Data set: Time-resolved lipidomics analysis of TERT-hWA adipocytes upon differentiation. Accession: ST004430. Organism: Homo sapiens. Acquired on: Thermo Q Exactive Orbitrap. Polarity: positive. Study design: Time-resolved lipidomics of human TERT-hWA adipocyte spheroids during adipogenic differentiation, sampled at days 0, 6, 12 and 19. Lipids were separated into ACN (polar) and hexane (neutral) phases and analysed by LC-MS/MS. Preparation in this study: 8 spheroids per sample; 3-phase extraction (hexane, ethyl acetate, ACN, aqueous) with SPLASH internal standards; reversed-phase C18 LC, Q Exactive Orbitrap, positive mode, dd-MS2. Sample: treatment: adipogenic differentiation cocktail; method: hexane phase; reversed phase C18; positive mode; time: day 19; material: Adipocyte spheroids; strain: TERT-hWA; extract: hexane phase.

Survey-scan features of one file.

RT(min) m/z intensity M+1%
21.58 934.8783 1.7e6 67
21.58 850.8712 1.1e6 56
21.58 850.7182 9.7e5 54
21.58 892.8298 5.3e5 71
21.58 850.8952 4.1e5 54
21.63 871.7136 3.3e6 62
21.67 864.8001 1.3e6 59
21.80 824.7705 4.3e7 56
21.80 551.5031 6.8e5 42
21.80 908.8627 5.1e5 74
21.80 866.8109 3.1e5 54
21.80 894.8470 3.0e5 65
21.85 829.7254 1.1e7 57
21.85 845.6993 2.1e6 55
21.94 838.7857 5.4e5 64
22.03 430.9143 1.0e6 -
22.03 930.8492 6.6e5 70
22.07 935.8049 3.4e5 66
22.26 909.7890 1.9e6 62
22.26 362.9265 1.2e6 -
22.26 925.7634 3.2e5 60
22.30 904.8336 4.0e6 65
22.30 498.9019 6.6e5 -
22.35 369.3519 5.8e6 30
22.35 675.6787 1.0e6 52
22.35 680.6341 5.5e5 53
22.35 488.8732 5.1e5 -
22.35 556.8607 3.8e5 -
22.58 878.8184 1.1e7 61
22.58 883.7735 5.5e6 60
22.58 899.7475 1.1e6 56
22.58 907.8496 3.1e5 37
22.84 852.8026 3.9e6 56
22.84 857.7578 2.2e6 59
22.84 873.7320 4.8e5 56
23.12 932.8656 7.1e5 64
23.12 937.8212 4.9e5 60
23.52 906.8507 5.3e5 67
23.52 911.8051 3.7e5 62
23.98 960.8969 4.0e5 65
24.38 934.8810 3.2e5 64
24.73 429.2409 3.4e5 -
24.87 569.4341 5.4e5 -
26.73 267.1957 3.0e5 -
26.90 419.3161 5.6e5 -
26.90 526.4321 3.3e5 -
26.95 549.5080 1.5e6 -
27.03 351.2435 7.0e5 -
27.08 526.8639 5.1e5 11
27.08 550.5112 3.3e5 -
27.08 424.3637 3.2e5 -
27.12 548.5046 4.0e6 -
27.12 287.2219 4.9e5 -
27.12 267.1723 3.0e5 24
27.17 371.3159 6.2e5 -
27.21 304.2485 8.6e5 -
27.21 526.3622 7.3e5 -
27.21 351.5780 4.5e5 -
27.26 384.7725 5.4e5 -
27.30 288.9555 3.4e5 -
27.39 391.2846 6.2e6 26
27.39 313.1436 2.2e6 -
27.39 286.9585 1.0e6 -
27.39 313.1928 6.0e5 -
27.48 482.4058 4.4e5 30
27.48 492.4055 4.4e5 -
27.61 545.3399 3.9e5 -
27.65 327.0783 8.9e5 -
27.65 283.2633 3.9e5 -
27.74 327.0083 2.0e6 11
27.74 284.9614 1.1e6 -
27.83 251.1855 7.9e5 -
28.01 314.1470 4.7e5 11
28.36 279.1594 6.0e6 18
28.58 331.0024 6.2e5 -
28.58 438.3794 5.0e5 -
28.58 369.1254 4.9e5 -
28.72 259.1907 5.1e5 -
29.74 277.1285 4.2e5 -
30.27 271.1460 4.7e5 -
30.40 554.4632 3.2e5 -
30.53 329.0053 1.9e6 -
32.08 413.2667 3.0e6 27
32.17 553.4599 8.0e5 -
32.44 301.1413 2.1e6 18
32.44 383.2045 4.8e5 -
32.44 441.2982 3.2e5 -
32.53 335.1256 9.1e5 -
32.53 312.3626 6.4e5 26
32.53 272.9416 3.9e5 -
32.57 420.8854 1.0e6 6
32.57 352.8978 9.3e5 -
32.57 340.9291 5.4e5 15
32.57 326.3783 4.9e5 24
32.57 447.9045 4.0e5 -
32.57 408.9167 3.9e5 16
32.57 379.9169 3.8e5 -
32.57 476.9043 3.7e5 18
32.57 284.9104 3.0e5 -
32.57 354.8947 3.0e5 -
32.62 273.1675 8.8e5 15
32.62 488.8730 8.2e5 7
32.62 556.8604 7.0e5 -
32.62 624.8478 5.7e5 -
32.62 255.0590 5.0e5 -
32.62 692.8352 4.8e5 -
32.62 299.1104 3.8e5 -
32.62 760.8225 3.6e5 -
32.62 833.8248 3.2e5 -
32.62 828.8099 3.1e5 -
32.62 544.8919 3.1e5 18
32.66 362.9264 1.6e7 5
32.66 430.9141 1.5e7 7
32.66 498.9016 1.1e7 8
32.66 566.8891 8.0e6 9
32.66 294.9391 7.9e6 4
32.66 634.8765 6.5e6 10
32.66 702.8639 5.5e6 11
32.66 770.8513 4.3e6 13
32.66 838.8388 3.2e6 15
32.66 906.8262 2.2e6 15
32.66 974.8139 1.7e6 17
32.66 736.8576 1.3e6 -
32.66 1042.8014 1.2e6 -
32.66 804.8451 1.1e6 -
32.66 668.8704 1.0e6 -
32.66 872.8326 9.0e5 -
32.66 378.9004 8.7e5 -
32.66 1110.7890 8.7e5 -
32.66 446.8882 8.2e5 -
32.66 940.8202 6.8e5 -
32.66 514.8759 6.0e5 -
32.66 1178.7767 5.1e5 -
32.66 310.9130 5.1e5 -
32.66 300.8955 4.5e5 -
32.66 582.8632 4.4e5 -
32.66 600.8829 3.6e5 -
32.66 324.2172 3.4e5 21
32.70 368.8829 3.6e5 -
32.70 436.8708 3.2e5 -
